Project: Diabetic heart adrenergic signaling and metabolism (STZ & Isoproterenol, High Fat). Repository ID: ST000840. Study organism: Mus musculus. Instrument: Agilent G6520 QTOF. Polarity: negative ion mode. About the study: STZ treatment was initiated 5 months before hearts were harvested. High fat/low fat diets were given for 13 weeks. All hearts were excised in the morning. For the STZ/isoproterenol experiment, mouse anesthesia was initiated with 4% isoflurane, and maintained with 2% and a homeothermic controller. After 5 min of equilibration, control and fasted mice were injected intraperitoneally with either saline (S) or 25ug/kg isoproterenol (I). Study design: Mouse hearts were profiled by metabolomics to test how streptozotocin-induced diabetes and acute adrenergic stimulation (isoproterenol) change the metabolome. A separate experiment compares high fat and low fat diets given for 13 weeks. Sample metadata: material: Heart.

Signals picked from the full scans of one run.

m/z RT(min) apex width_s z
136.882 16.47 9.1e2 125 -
607.352 16.47 9.0e2 16 -
451.275 16.47 6.8e2 6 -
446.225 16.49 1.1e3 7 -
546.288 16.49 9.6e2 32 -
272.868 16.49 9.5e2 11 -
276.206 16.49 6.7e2 22 -
544.277 16.51 9.0e2 28 -
582.341 16.52 1.0e3 36 -
643.334 16.52 7.9e2 22 1
333.161 16.52 7.7e2 12 -
591.292 16.52 7.6e2 28 -
271.087 16.52 7.4e2 18 -
365.872 16.52 7.1e2 35 -
531.270 16.54 1.2e3 11 -
519.257 16.54 1.0e3 14 -
420.226 16.54 7.8e2 9 -
697.323 16.54 7.3e2 45 -
361.168 16.54 7.2e2 10 -
458.198 16.55 9.5e2 11 -
431.256 16.57 1.0e3 35 -
235.910 16.57 6.7e2 9 -
276.034 16.59 1.2e3 35 -
475.264 16.60 1.2e3 10 -
516.260 16.60 1.0e3 9 -
514.271 16.60 9.5e2 24 -
360.125 16.60 6.7e2 12 -
170.822 16.62 1.0e3 26 -
347.194 16.62 9.9e2 10 -
402.123 16.62 9.1e2 9 -
485.246 16.62 8.6e2 15 -
372.117 16.62 7.8e2 10 -
607.339 16.62 7.8e2 14 -
283.250 16.62 6.9e2 36 -
531.279 16.64 1.2e3 11 -
419.256 16.64 1.0e3 16 -
431.156 16.64 9.6e2 13 -
547.276 16.64 7.5e2 8 -
474.240 16.65 1.1e3 32 -
274.868 16.65 8.6e2 7 -
451.287 16.65 7.9e2 45 -
141.006 16.65 7.4e2 60 -
493.293 16.65 7.3e2 9 -
556.299 16.65 7.0e2 20 -
288.053 16.67 9.1e2 38 -
502.239 16.69 1.1e3 39 -
1004.970 16.69 7.6e2 182 -
443.112 16.69 7.3e2 28 -
446.222 16.70 1.3e3 12 -
673.331 16.70 1.3e3 91 -
402.116 16.70 9.3e2 5 -
516.266 16.70 8.3e2 6 -
518.265 16.70 8.3e2 17 -
675.336 16.70 7.3e2 11 1
401.180 16.70 7.1e2 10 -
545.261 16.70 6.8e2 11 -
486.236 16.74 9.8e2 5 -
506.272 16.74 7.2e2 10 -
409.258 16.75 1.3e3 74 -
499.258 16.75 1.1e3 37 -
415.159 16.75 7.0e2 24 -
274.865 16.77 1.2e3 60 -
390.110 16.77 9.5e2 69 -
493.228 16.77 9.3e2 9 -
259.966 16.77 9.0e2 48 -
959.935 16.79 1.3e3 168 -
252.996 16.79 1.1e3 8 -
275.091 16.79 1.0e3 43 -
402.980 16.79 1.0e3 43 -
445.236 16.79 9.3e2 18 -
177.030 16.79 6.7e2 7 -
637.320 16.80 1.1e3 35 -
446.227 16.80 1.1e3 10 -
485.237 16.80 8.7e2 14 -
208.058 16.80 6.9e2 37 -
465.225 16.82 1.2e3 18 -
233.025 16.82 1.1e3 11 -
441.113 16.82 1.1e3 7 -
519.254 16.82 9.1e2 26 -
431.162 16.82 8.1e2 5 -
448.244 16.84 9.8e2 8 -
404.207 16.85 1.0e3 10 -
525.318 16.85 8.0e2 8 -
516.269 16.85 7.6e2 4 -
389.252 16.85 7.0e2 8 -
293.875 16.87 1.3e3 125 -
317.078 16.87 1.2e3 56 -
276.035 16.89 1.2e3 87 -
317.081 16.89 9.9e2 18 -
288.049 16.89 6.8e2 9 -
255.218 16.90 9.2e2 52 -
331.083 16.90 8.9e2 6 -
674.330 16.90 6.8e2 7 -
211.066 16.92 1.3e3 40 -
431.156 16.92 7.8e2 16 -
506.280 16.94 7.6e2 14 -
272.870 16.95 9.7e2 42 -
316.047 16.95 8.8e2 61 -
372.114 16.95 7.7e2 37 -
304.045 16.95 7.6e2 22 -
545.262 16.95 7.2e2 11 -
472.227 16.97 1.2e3 8 -
196.981 16.97 1.1e3 27 -
464.251 16.97 9.4e2 17 -
289.059 16.97 8.2e2 14 -
283.250 16.97 6.7e2 18 -
211.919 16.99 8.3e2 80 -
681.323 16.99 7.6e2 28 -
477.306 17.00 9.2e2 11 -
591.295 17.00 8.2e2 7 -
261.112 17.00 7.8e2 14 -
544.277 17.00 7.4e2 39 -
727.330 17.00 7.1e2 32 -
304.155 17.02 8.2e2 43 -
132.982 17.02 8.1e2 45 -
699.344 17.02 7.2e2 26 -
448.253 17.04 1.2e3 11 -
474.248 17.04 1.1e3 18 -
270.890 17.04 1.0e3 6 -
619.315 17.04 7.7e2 47 -
146.018 17.04 7.6e2 91 -
177.026 17.04 7.5e2 6 -
663.329 17.04 6.9e2 13 -
402.120 17.05 8.9e2 18 -
389.249 17.05 7.2e2 19 -
643.331 17.05 7.0e2 31 -
693.942 17.05 6.7e2 80 -
333.162 17.07 8.7e2 12 -
691.946 17.07 8.6e2 177 -
502.240 17.09 1.1e3 13 -
546.287 17.09 9.2e2 42 -
565.272 17.09 7.6e2 7 -
618.321 17.09 7.4e2 69 -
582.344 17.10 9.8e2 25 -
485.245 17.10 9.6e2 39 -
255.219 17.10 8.3e2 17 -
464.258 17.12 8.5e2 12 -
591.301 17.12 8.5e2 19 -
514.267 17.12 7.8e2 12 -
402.126 17.12 7.3e2 7 -
506.270 17.14 7.2e2 8 -
663.318 17.14 7.1e2 14 -
460.213 17.15 1.0e3 42 -
252.964 17.15 8.3e2 12 -
493.227 17.15 8.2e2 7 -
389.108 17.15 8.2e2 19 -
372.118 17.15 7.9e2 17 -
418.214 17.17 1.1e3 22 -
675.330 17.17 7.9e2 54 -
331.084 17.18 1.3e3 41 -
271.085 17.18 8.1e2 33 -
259.907 17.18 8.1e2 50 -
346.075 17.18 7.8e2 42 -
511.291 17.18 7.7e2 6 -
405.143 17.18 7.6e2 31 -
288.049 17.18 7.0e2 11 -
458.202 17.18 7.0e2 10 -
531.275 17.20 1.2e3 32 -
341.016 17.20 9.5e2 36 -
217.090 17.20 8.0e2 27 -
328.945 17.20 7.4e2 21 -
475.272 17.22 1.3e3 24 -
446.227 17.22 1.1e3 15 -
419.254 17.22 1.1e3 9 -
451.281 17.22 8.1e2 7 -
448.254 17.23 1.2e3 8 -
196.981 17.23 8.8e2 21 -
514.270 17.25 1.1e3 23 -
499.254 17.25 9.7e2 11 -
445.243 17.25 9.2e2 9 -
341.012 17.25 9.1e2 9 -
346.862 17.25 8.4e2 27 -
479.240 17.25 7.5e2 14 -
396.844 17.25 7.4e2 33 -
230.902 17.25 7.1e2 15 -
116.948 17.27 1.2e3 19 -
486.226 17.27 9.7e2 8 -
516.268 17.27 9.5e2 16 -
375.159 17.27 8.1e2 9 -
348.077 17.27 7.2e2 17 -
518.271 17.27 7.1e2 8 -
415.154 17.28 7.1e2 14 -
474.238 17.30 9.4e2 12 -
506.278 17.30 8.4e2 20 -
502.243 17.32 1.1e3 14 -
259.964 17.32 9.6e2 27 -
465.231 17.32 9.4e2 7 -
603.933 17.32 8.9e2 139 -
391.231 17.32 8.2e2 22 -
1121.975 17.32 6.8e2 196 -
492.303 17.33 9.4e2 17 -
991.913 17.33 9.3e2 91 -
436.265 17.33 7.7e2 15 -
938.962 17.33 7.5e2 33 -
471.239 17.35 9.7e2 35 -
415.261 17.35 7.6e2 16 -
445.253 17.37 1.0e3 12 -
527.255 17.37 8.7e2 34 -
619.319 17.37 6.8e2 19 -
475.272 17.38 1.3e3 11 -
